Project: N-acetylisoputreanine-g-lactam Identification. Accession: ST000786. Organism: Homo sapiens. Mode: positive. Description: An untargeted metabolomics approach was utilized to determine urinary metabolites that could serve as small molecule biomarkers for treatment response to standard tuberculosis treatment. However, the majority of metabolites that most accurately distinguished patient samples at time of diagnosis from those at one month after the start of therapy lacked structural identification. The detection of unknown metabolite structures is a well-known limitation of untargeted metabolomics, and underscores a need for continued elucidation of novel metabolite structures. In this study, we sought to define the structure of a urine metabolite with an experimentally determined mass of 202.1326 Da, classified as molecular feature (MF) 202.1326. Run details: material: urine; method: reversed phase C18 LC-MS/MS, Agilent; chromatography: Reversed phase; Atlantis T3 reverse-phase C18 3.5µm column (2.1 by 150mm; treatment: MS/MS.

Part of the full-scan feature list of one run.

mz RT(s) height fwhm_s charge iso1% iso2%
258.959 1798 1.4e3 5 - - -
194.999 1798 2.6e3 18 - - -
138.057 1798 2.1e3 32 - - -
219.999 1798 1.8e3 23 - - -
111.056 1798 1.4e3 6 - - -
201.103 1799 1.4e3 6 - - -
61.385 1799 1.3e3 17 - - -
61.369 1799 1.3e3 6 - - -
227.140 1800 1.3e3 8 - - -
151.099 1800 1.3e3 16 - - -
218.979 1800 2.2e3 28 - - -
61.280 1800 2.0e3 26 - - -
101.235 1800 1.8e3 14 - - -
172.043 1800 1.5e3 11 - - -
142.114 1800 1.4e3 11 - - -
239.153 1801 2.1e3 13 - - -
145.049 1802 2.9e3 9 - - -
129.097 1802 2.5e3 9 - - -
146.083 1802 2.3e3 28 - - -
181.075 1802 2.1e3 7 - - -
123.064 1802 2.4e3 11 - - -
125.045 1802 2.3e3 5 - - -
162.973 1802 1.5e3 4 - - -
179.001 1802 1.4e3 7 - - -
230.994 1803 1.9e3 24 - - -
61.297 1803 1.7e3 7 - - -
228.993 1804 2.9e3 7 - - -
195.003 1804 2.4e3 7 - - -
202.052 1804 2.0e3 17 - - -
143.109 1805 1.8e3 8 - - -
125.041 1806 2.5e3 6 - - -
100.521 1806 2.4e3 6 - - -
239.151 1806 1.7e3 9 - - -
182.988 1806 1.5e3 12 - - -
119.085 1806 1.6e3 4 - - -
89.064 1806 1.5e3 5 - - -
61.227 1808 2.7e3 7 - - -
159.016 1808 1.5e3 3 - - -
101.059 1810 2.7e3 6 - - -
258.958 1810 1.6e3 9 - - -
217.191 1810 1.5e3 15 - - -
130.092 1810 2.8e3 6 - - -
207.111 1810 2.6e3 5 - - -
146.082 1811 2.6e3 5 - - -
100.706 1811 1.4e3 6 - - -
206.194 1812 1.3e3 20 - - -
261.029 1812 1.6e3 21 - - -
137.077 1813 1.5e3 17 - - -
145.044 1814 3.0e3 4 - - -
379.027 1814 2.0e3 34 - - -
131.077 1814 1.5e3 5 - - -
113.054 1814 2.3e3 21 - - -
101.237 1814 1.8e3 11 - - -
116.974 1814 1.4e3 33 - - -
220.003 1815 1.6e3 13 - - -
159.015 1815 1.4e3 5 - - -
476.355 1815 1.3e3 37 - - -
202.048 1816 1.7e3 5 - - -
150.939 1816 1.6e3 78 - - -
255.033 1816 2.4e3 31 - - -
195.002 1817 2.8e3 23 - - -
433.040 1817 2.3e3 5 - - -
208.156 1818 2.7e3 10 - - -
61.279 1818 2.0e3 9 - - -
119.088 1818 1.6e3 39 - - -
232.995 1818 1.5e3 9 - - -
61.227 1819 2.7e3 17 - - -
192.138 1819 2.6e3 13 - - -
98.994 1819 2.2e3 37 - - -
91.042 1819 1.6e3 32 - - -
182.989 1819 1.5e3 4 - - -
163.049 1820 3.0e3 7 - - -
433.045 1820 2.1e3 3 - - -
146.083 1820 2.0e3 6 - - -
215.997 1820 1.5e3 41 - - -
299.114 1820 1.5e3 10 - - -
179.000 1820 1.4e3 18 - - -
163.045 1820 2.8e3 37 - - -
73.063 1820 2.1e3 18 - - -
160.097 1820 2.1e3 80 - - -
154.072 1821 1.4e3 3 - - -
211.115 1821 1.3e3 15 - - -
195.123 1822 2.9e3 9 - - -
182.085 1822 1.4e3 15 - - -
100.932 1822 2.2e3 82 - - -
129.104 1822 2.1e3 4 - - -
89.063 1822 1.7e3 52 - - -
159.016 1822 1.3e3 17 - - -
195.126 1823 2.6e3 13 - - -
168.960 1823 1.8e3 25 - - -
217.193 1823 1.6e3 15 - - -
183.147 1824 2.3e3 58 - - -
146.086 1824 2.1e3 12 - - -
258.965 1825 1.5e3 12 - - -
137.080 1825 1.3e3 7 - - -
101.234 1826 2.0e3 35 - - -
162.968 1826 1.9e3 22 - - -
182.990 1826 1.7e3 16 - - -
129.101 1827 3.0e3 8 - - -
100.473 1828 2.7e3 5 - - -
239.148 1828 2.1e3 7 - - -
201.155 1828 2.8e3 15 - - -
105.035 1828 2.5e3 19 - - -
379.030 1828 2.0e3 14 - - -
158.972 1828 2.0e3 81 - - -
239.151 1828 2.0e3 14 - - -
258.960 1829 1.6e3 15 - - -
138.059 1830 1.8e3 9 - - -
219.998 1830 1.7e3 11 - - -
61.321 1830 1.6e3 9 - - -
84.027 1830 3.0e3 82 - - -
207.113 1830 2.9e3 19 - - -
222.995 1830 2.5e3 5 - - -
433.043 1830 2.4e3 33 - - -
284.237 1830 1.7e3 70 - - -
217.189 1830 1.5e3 14 - - -
105.066 1830 1.5e3 13 - - -
167.090 1830 1.4e3 9 - - -
146.081 1831 2.5e3 11 - - -
130.085 1831 1.9e3 8 - - -
182.080 1831 1.3e3 15 - - -
99.092 1832 2.3e3 27 - - -
232.991 1832 1.4e3 19 - - -
125.039 1832 1.9e3 3 - - -
230.994 1832 1.9e3 4 - - -
160.099 1832 1.7e3 4 - - -
261.028 1832 1.7e3 25 - - -
151.102 1832 1.6e3 21 - - -
98.992 1833 1.7e3 9 - - -
219.206 1833 1.4e3 9 - - -
133.105 1834 3.0e3 100 - - -
146.085 1834 2.4e3 11 - - -
218.981 1834 2.0e3 15 - - -
222.998 1834 2.6e3 3 - - -
130.094 1834 2.4e3 7 - - -
123.067 1834 2.1e3 9 - - -
476.357 1834 1.5e3 10 - - -
140.062 1834 1.4e3 13 - - -
181.070 1835 2.4e3 7 - - -
150.069 1835 1.3e3 7 - - -
255.030 1836 2.4e3 13 - - -
132.966 1836 1.8e3 21 - - -
179.001 1836 1.4e3 3 - - -
239.153 1836 2.0e3 13 - - -
202.051 1836 2.0e3 17 - - -
220.001 1836 1.6e3 5 - - -
136.056 1837 2.9e3 8 - - -
111.051 1837 1.5e3 5 - - -
222.996 1837 2.7e3 12 - - -
100.536 1837 2.3e3 4 - - -
207.116 1838 2.5e3 10 - - -
117.959 1839 2.1e3 101 - - -
299.023 1839 1.5e3 14 - - -
98.996 1839 1.9e3 10 - - -
125.045 1840 2.1e3 9 - - -
113.050 1841 2.0e3 4 - - -
222.002 1841 1.4e3 12 - - -
217.110 1841 1.6e3 36 - - -
162.968 1842 2.2e3 27 - - -
181.070 1842 2.0e3 11 - - -
91.041 1842 1.8e3 19 - - -
211.117 1842 1.3e3 8 - - -
146.082 1843 2.6e3 11 - - -
476.357 1843 1.5e3 11 - - -
160.143 1845 2.4e3 29 - - -
255.033 1845 2.1e3 7 - - -
138.059 1845 1.8e3 8 - - -
476.351 1845 1.7e3 25 - - -
98.095 1845 1.4e3 64 - - -
217.106 1845 1.3e3 12 - - -
116.973 1845 1.3e3 7 - - -
195.000 1845 2.7e3 18 - - -
153.070 1845 2.2e3 9 - - -
168.069 1846 2.6e3 78 - - -
90.056 1846 2.0e3 308 - - -
61.279 1846 2.0e3 34 - - -
130.123 1846 1.6e3 7 - - -
131.985 1847 2.4e3 84 - - -
258.962 1847 1.6e3 4 - - -
105.035 1847 2.7e3 46 - - -
416.321 1847 1.8e3 56 - - -
202.050 1847 1.8e3 9 - - -
123.016 1848 2.4e3 172 - - -
138.057 1848 1.9e3 3 - - -
228.994 1849 2.7e3 11 - - -
160.145 1849 2.2e3 5 - - -
125.040 1849 2.2e3 16 - - -
182.989 1849 1.5e3 24 - - -
150.068 1849 1.4e3 10 - - -
129.103 1849 2.7e3 7 - - -
202.054 1849 1.8e3 5 - - -
163.044 1851 2.8e3 6 - - -
163.130 1851 2.0e3 46 - - -
145.043 1852 2.9e3 9 - - -
239.149 1853 2.2e3 15 - - -
202.049 1853 1.9e3 11 - - -
217.192 1853 1.6e3 19 - - -
220.001 1853 1.6e3 30 - - -
123.066 1854 1.9e3 9 - - -
173.991 1855 1.6e3 9 - - -
